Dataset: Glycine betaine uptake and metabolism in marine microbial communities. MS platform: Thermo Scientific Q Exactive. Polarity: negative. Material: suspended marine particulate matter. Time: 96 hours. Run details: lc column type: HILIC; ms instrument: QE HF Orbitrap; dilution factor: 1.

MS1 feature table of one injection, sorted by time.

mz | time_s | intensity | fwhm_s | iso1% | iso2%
108.0192 | 747 | 4.9e5 | 7 | - | -
133.0509 | 747 | 4.9e5 | 9 | - | -
110.0348 | 747 | 4.7e5 | 8 | - | -
124.0505 | 747 | 4.7e5 | 13 | - | -
138.0662 | 747 | 4.5e5 | 11 | - | -
107.0239 | 747 | 4.3e5 | 12 | - | -
95.0239 | 747 | 4.2e5 | 12 | - | -
111.0188 | 747 | 3.5e5 | 3 | - | -
198.0778 | 747 | 3.4e5 | 9 | - | -
152.0455 | 747 | 2.9e5 | 7 | - | -
161.0459 | 747 | 2.7e5 | 9 | - | -
216.0887 | 747 | 2.5e5 | 10 | - | -
125.0346 | 747 | 2.5e5 | 13 | - | -
134.0712 | 747 | 2.5e5 | 11 | - | -
121.0396 | 747 | 2.4e5 | 5 | - | -
97.0395 | 747 | 2.4e5 | 12 | - | -
190.0728 | 747 | 2.2e5 | 15 | - | -
146.0350 | 747 | 2.1e5 | 11 | - | -
67.0290 | 747 | 2.0e5 | 9 | - | -
150.0300 | 747 | 1.9e5 | 11 | - | -
166.0614 | 747 | 1.4e5 | 11 | - | -
110.0430 | 747 | 1.3e5 | 13 | - | -
119.0239 | 747 | 1.3e5 | 11 | - | -
131.0353 | 748 | 7.6e5 | 6 | - | -
118.0399 | 748 | 6.0e5 | 8 | - | -
181.0135 | 748 | 3.3e5 | 11 | - | -
177.0774 | 748 | 2.5e5 | 14 | - | -
173.0460 | 748 | 1.9e5 | 10 | - | -
100.0393 | 748 | 1.4e5 | 10 | - | -
134.9808 | 749 | 1.5e5 | 20 | - | -
227.9681 | 750 | 2.2e5 | 24 | - | -
222.9147 | 750 | 1.6e5 | 9 | - | -
116.9333 | 750 | 1.3e5 | 9 | - | -
96.9589 | 750 | 1.3e5 | 6 | - | -
272.9243 | 750 | 1.2e5 | 7 | - | -
215.0738 | 751 | 2.1e5 | 25 | - | -
107.0370 | 751 | 1.3e5 | 8 | - | -
178.0615 | 751 | 1.1e5 | 6 | - | -
214.9334 | 752 | 1.4e5 | 15 | - | -
280.9058 | 752 | 1.3e5 | 19 | - | -
